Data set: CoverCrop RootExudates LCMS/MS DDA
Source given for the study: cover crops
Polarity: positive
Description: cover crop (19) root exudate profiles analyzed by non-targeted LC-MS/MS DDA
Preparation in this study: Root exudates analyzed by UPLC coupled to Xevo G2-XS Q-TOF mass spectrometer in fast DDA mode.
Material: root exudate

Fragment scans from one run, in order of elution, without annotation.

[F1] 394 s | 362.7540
100.113 41
114.092 100
117.143 10
119.096 12
138.127 9
147.080 11
196.173 13
213.199 12
225.086 11
225.100 22
230.233 11
266.208 9
279.154 11
281.202 9
282.253 17
309.179 9
324.675 14
327.292 11

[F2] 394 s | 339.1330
141.075 17
149.136 25
151.078 13
173.076 21
175.081 13
208.022 16
216.097 26
247.111 19
256.250 13
257.148 24
269.120 17
274.045 18
291.226 20
296.142 12
297.154 14
309.128 17
309.145 100
324.226 13

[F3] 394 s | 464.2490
87.015 57
100.110 28
112.111 31
114.092 100
141.077 30
166.131 33
207.067 34
211.113 39
236.124 28
244.039 27
268.139 49
353.303 42
364.182 75
382.216 45
394.196 67
424.160 44
446.295 32
464.245 72

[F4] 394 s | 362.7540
100.114 26
114.091 100
123.046 14
155.134 12
201.196 10
209.168 20
213.202 29
217.124 18
225.096 11
230.215 10
266.225 20
281.143 10
285.189 9
306.675 22
314.159 9
324.173 20
326.285 14
345.143 10

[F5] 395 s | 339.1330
114.094 8
135.128 9
147.046 7
167.123 9
194.052 7
212.982 10
231.092 7
239.222 11
253.119 6
255.995 7
266.119 7
271.116 8
275.089 7
278.159 15
299.166 9
299.180 11
309.148 100
310.152 8

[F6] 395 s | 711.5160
266.217 1
379.295 1
396.321 2
397.309 10
398.297 1
398.315 2
414.335 1
509.407 1
510.392 4
510.417 1
511.392 1
511.406 1
579.456 1
580.431 4
581.418 1
693.516 7
694.522 3
711.525 100

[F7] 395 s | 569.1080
112.116 12
144.081 10
207.066 44
229.049 100
229.060 37
276.156 10
279.220 9
355.285 13
363.083 19
403.095 18
410.801 10
437.813 10
443.705 10
453.117 11
478.040 14
479.143 13
549.130 9
554.785 9

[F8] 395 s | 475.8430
100.117 16
114.088 24
114.094 100
115.094 15
145.132 12
213.197 15
227.185 13
228.163 29
276.734 30
282.262 12
297.254 12
304.757 15
305.778 13
318.752 15
321.176 11
341.242 13
361.806 26
403.321 12

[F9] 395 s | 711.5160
114.093 10
196.165 5
266.218 5
378.310 5
379.296 6
396.324 10
397.308 100
398.318 11
414.335 11
510.395 48
511.386 7
527.413 7
579.455 11
580.421 12
580.455 6
581.447 5
693.519 78
694.518 40

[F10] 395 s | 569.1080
89.063 15
122.071 23
229.050 100
229.061 23
269.159 20
296.753 16
363.076 23
404.215 22
405.121 22
418.350 20
453.118 36
454.128 16
459.840 22
506.386 20
523.392 17
525.266 17
533.874 22
542.956 16

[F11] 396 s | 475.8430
112.056 21
114.092 100
144.081 18
184.170 23
209.162 17
210.148 42
213.198 24
228.166 23
268.209 17
276.729 36
277.228 18
303.870 16
318.759 17
341.247 39
361.830 17
369.297 18
378.320 28
403.326 20

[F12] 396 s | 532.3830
114.091 13
114.098 14
196.176 5
210.158 5
227.177 6
312.689 5
341.247 5
344.325 4
378.318 6
385.097 6
397.315 10
409.328 7
410.344 5
417.852 6
418.337 8
459.878 7
460.378 6
532.378 100

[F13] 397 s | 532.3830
114.091 100
115.076 28
213.195 28
215.050 26
219.145 30
228.167 60
234.120 39
268.722 26
297.255 25
333.265 30
352.793 45
361.301 53
403.339 34
410.336 32
460.370 41
466.258 26
472.380 32
515.733 35

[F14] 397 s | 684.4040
89.060 33
121.066 98
131.069 15
131.076 13
133.085 100
133.094 17
147.080 10
165.087 46
165.097 53
177.112 42
178.119 10
209.119 65
221.146 7
396.250 8
556.383 10
667.383 25
667.406 26
668.405 14

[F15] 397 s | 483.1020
114.094 14
149.021 12
171.017 12
189.056 5
207.065 25
207.076 13
229.049 100
230.048 4
295.121 9
442.171 5

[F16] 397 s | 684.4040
89.060 36
121.064 50
121.073 10
133.087 100
134.091 11
165.093 77
166.094 12
175.098 10
177.113 58
177.122 15
209.117 34
217.121 8
221.141 10
253.148 10
265.164 10
667.390 34
668.412 10
684.399 19

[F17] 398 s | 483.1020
114.096 12
145.137 6
198.062 5
207.061 22
207.071 18
229.047 100
230.055 9
255.206 7
271.193 9
282.268 5
295.116 7
296.686 8
298.181 5
342.265 6
401.184 7
410.862 11
416.911 5
474.778 7

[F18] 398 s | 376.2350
279.162 4
361.240 100
362.247 12

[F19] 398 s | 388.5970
55.057 7
96.080 8
100.118 14
114.092 100
115.091 10
124.090 7
132.104 6
141.116 6
148.123 8
166.130 16
171.122 6
213.197 18
240.112 13
262.173 6
265.137 19
265.230 7
309.203 6
348.065 7

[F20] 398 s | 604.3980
117.089 88
117.098 100
133.083 58
175.130 66
211.103 61
288.158 73
308.112 61
313.203 93
397.311 55
448.188 61
460.655 60
507.217 87
522.899 73
522.934 98
532.216 60
533.391 79
539.382 75
563.190 57

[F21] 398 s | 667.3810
89.062 59
121.065 82
122.073 41
133.088 100
297.199 75
421.159 44
438.130 40
469.208 39
492.382 79
498.273 35
539.318 36
604.906 35
621.299 46
632.390 39
645.443 50
646.865 55
658.986 43
661.467 68

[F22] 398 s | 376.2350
294.190 8
361.239 100
362.245 26

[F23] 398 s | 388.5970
100.111 10
114.093 100
115.093 12
128.114 7
138.135 6
163.161 7
196.170 14
196.178 13
201.135 8
210.140 11
231.160 8
262.174 6
275.022 7
288.217 6
297.755 12
324.757 6
343.142 7
346.241 10

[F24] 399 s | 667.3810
89.059 100
121.069 41
217.085 42
228.171 48
265.110 33
284.200 39
312.190 61
380.923 33
436.148 41
439.492 37
471.522 46
486.879 81
510.677 33
554.426 47
622.288 44
623.267 45
623.393 53
624.865 45

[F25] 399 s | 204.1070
55.056 5
77.039 28
78.045 5
79.056 45
105.034 100
122.062 51
123.065 4
163.054 20
164.050 13
164.063 85
176.063 5
178.073 5

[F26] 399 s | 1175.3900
401.110 41
407.112 100
791.240 38
796.206 46
797.214 28

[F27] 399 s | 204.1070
77.039 16
79.055 57
105.034 99
106.037 9
122.058 28
122.066 31
142.078 4
148.041 5
157.105 7
162.049 5
163.056 41
164.049 15
164.061 100
175.052 4
176.065 8
177.067 4
202.066 6

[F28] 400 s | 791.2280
407.111 100
408.114 12
791.232 41

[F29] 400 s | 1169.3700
385.130 4
407.111 10
791.232 100
791.736 20
792.235 8
807.206 5
980.281 28
980.787 28
981.283 15

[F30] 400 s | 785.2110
220.974 1
407.112 3
423.080 2
423.099 1
456.907 2
538.977 3
621.057 11
703.139 31
704.146 6
785.217 100

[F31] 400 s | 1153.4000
791.233 100
792.236 31

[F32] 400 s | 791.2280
407.111 100
408.114 13
791.232 41

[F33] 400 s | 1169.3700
407.115 11
791.232 100
791.734 29
792.238 7
807.209 4
980.286 33
980.787 31
981.289 16

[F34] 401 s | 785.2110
407.107 2
423.083 2
423.101 2
456.906 2
621.063 11
703.140 34
704.144 10
785.215 100

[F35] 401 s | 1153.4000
791.234 100
792.237 28

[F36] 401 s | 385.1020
123.009 7
202.962 100
202.975 27
220.974 90
302.153 5

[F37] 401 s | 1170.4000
407.107 7
407.122 4
791.233 100
791.734 48
792.234 42
792.734 7
980.283 11
980.786 29
981.284 25
981.790 12

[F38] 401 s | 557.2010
195.061 12
195.070 9
213.072 8
213.082 9
281.099 83
282.103 13
299.112 74
300.117 4
367.138 100
368.151 9
385.147 62
386.152 11
453.174 69
454.176 9
454.198 8
471.186 55

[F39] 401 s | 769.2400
407.112 100
408.117 13
605.081 7
687.161 22
688.164 7
769.242 28

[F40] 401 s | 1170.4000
407.114 14
791.232 100
791.737 51
792.234 37
792.734 7
980.284 9
980.785 27
981.288 25
981.784 9
982.282 4

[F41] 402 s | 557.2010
195.063 14
213.074 12
281.100 77
282.106 11
299.112 40
300.118 6
310.916 5
367.137 100
368.134 7
368.152 5
385.148 61
386.153 11
453.168 57
453.188 16
454.181 10
454.201 7
471.185 56
472.187 6

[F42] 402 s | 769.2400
407.111 100
408.102 4
408.119 9
523.016 4
605.087 10
687.163 23
688.174 9
769.238 31

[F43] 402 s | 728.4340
87.044 7
89.058 20
89.064 18
121.065 41
131.072 10
133.087 100
147.081 11
165.092 47
175.105 7
177.114 41
207.103 7
209.119 47
209.131 9
221.138 12
265.168 9
711.420 37
712.417 14
712.436 8

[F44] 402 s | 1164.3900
380.176 17
385.131 43
407.105 15
638.028 21
769.252 32
777.226 17
778.252 17
785.222 100
785.721 34
786.217 44
791.242 15
793.231 18
975.309 31
975.797 17
983.283 28
983.781 15
983.808 14
984.289 15

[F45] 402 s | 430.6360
100.111 36
114.091 100
155.129 20
184.174 13
187.047 23
196.158 15
196.174 22
207.069 38
210.147 13
213.199 46
217.167 17
226.977 17
226.986 21
309.060 32
345.792 15
355.318 14
412.234 14
414.216 27

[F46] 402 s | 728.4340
87.047 8
89.060 44
121.066 38
131.072 17
133.086 100
147.081 13
165.091 46
175.092 10
177.110 31
177.125 6
191.106 7
209.119 49
210.120 8
221.139 14
265.168 7
711.416 46
712.427 20
728.443 94

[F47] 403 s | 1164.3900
363.153 12
380.179 15
407.111 20
720.111 24
769.249 23
777.226 14
785.216 100
785.720 31
786.205 16
786.234 20
803.200 12
974.790 15
975.306 25
975.788 18
976.301 13
983.294 29
984.266 12
1164.388 21

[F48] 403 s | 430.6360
100.113 70
112.116 19
114.091 100
115.099 27
149.019 15
153.059 16
196.171 39
196.181 29
213.203 19
218.928 16
226.979 22
236.092 17
268.216 25
318.766 17
324.748 15
326.283 27
390.304 16
426.360 15

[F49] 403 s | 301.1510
143.083 12
171.079 27
175.076 31
185.093 20
189.092 100
189.101 34
203.113 14
209.099 14
227.105 16
227.115 20
235.116 13
250.136 20
265.154 54
265.166 84
266.161 22
283.165 20
283.179 25
284.173 17

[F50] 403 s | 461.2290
105.078 83
140.095 41
207.068 52
211.118 97
213.130 77
249.188 56
262.094 52
281.196 41
290.209 52
296.199 67
297.942 42
360.295 59
389.247 75
389.267 46
399.227 100
416.232 54
444.199 48
444.224 99

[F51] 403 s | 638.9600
156.999 40
297.202 44
396.330 32
397.298 30
472.860 52
501.027 39
538.408 42
538.911 31
538.938 29
566.438 35
566.943 46
621.313 42
629.960 34
629.983 100
630.468 70
630.751 59
630.884 31
638.959 89

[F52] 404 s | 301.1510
131.087 11
157.104 11
171.083 10
175.075 31
189.091 72
189.104 11
203.105 8
205.085 9
205.095 13
211.115 9
227.109 13
236.119 13
250.135 12
251.152 8
265.160 100
266.155 17
266.168 8
283.170 26

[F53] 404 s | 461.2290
83.085 22
112.119 21
114.088 19
114.094 19
116.037 31
123.118 25
139.042 24
207.077 20
211.112 22
227.122 23
300.205 20
309.135 39
371.240 21
379.059 20
389.253 30
425.246 27
443.218 100
444.217 64

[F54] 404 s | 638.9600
149.024 24
156.998 56
341.247 30
397.307 33
425.320 27
425.335 26
444.362 32
453.862 24
472.865 25
510.390 34
538.411 47
538.912 34
566.449 32
566.945 71
573.429 43
629.966 100
630.462 36
630.483 62

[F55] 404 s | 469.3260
100.112 39
114.095 50
155.128 41
166.124 29
196.173 53
209.161 19
213.194 19
259.218 30
265.230 24
266.211 47
268.214 100
268.724 34
276.729 51
284.227 38
295.190 22
322.248 22
326.282 32
397.310 30

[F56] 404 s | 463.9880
114.090 100
114.097 29
121.105 27
162.123 17
209.160 19
213.161 20
213.206 16
274.235 18
308.107 13
313.269 19
323.253 14
324.755 13
352.790 33
360.286 19
378.321 16
397.314 12
423.102 16
439.372 12

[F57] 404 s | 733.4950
205.257 20
216.127 21
235.117 25
271.038 31
407.105 83
407.123 41
417.217 24
528.281 31
599.276 39
613.362 20
651.220 22
662.487 20
666.393 21
672.274 23
701.755 36
715.444 20
722.624 100
727.958 38

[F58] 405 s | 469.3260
100.113 43
112.113 36
114.093 97
155.132 49
166.122 40
196.170 100
210.152 61
228.161 35
265.227 60
266.212 85
268.212 56
276.735 77
283.239 64
322.251 37
368.807 36
397.330 40
429.180 42
469.320 64

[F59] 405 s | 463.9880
100.114 52
114.093 100
115.095 22
153.117 35
162.125 26
166.130 28
182.156 35
196.172 29
209.163 25
210.148 28
210.155 27
213.199 24
218.103 38
325.137 45
326.284 45
368.299 25
418.283 26
447.792 25

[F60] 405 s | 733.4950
345.201 40
364.183 38
407.099 44
407.110 100
407.127 50
422.119 44
425.838 57
564.269 37
634.888 65
641.334 39
650.235 39
653.815 45
669.461 38
692.502 75
714.755 43
716.426 57
725.035 40
725.364 48
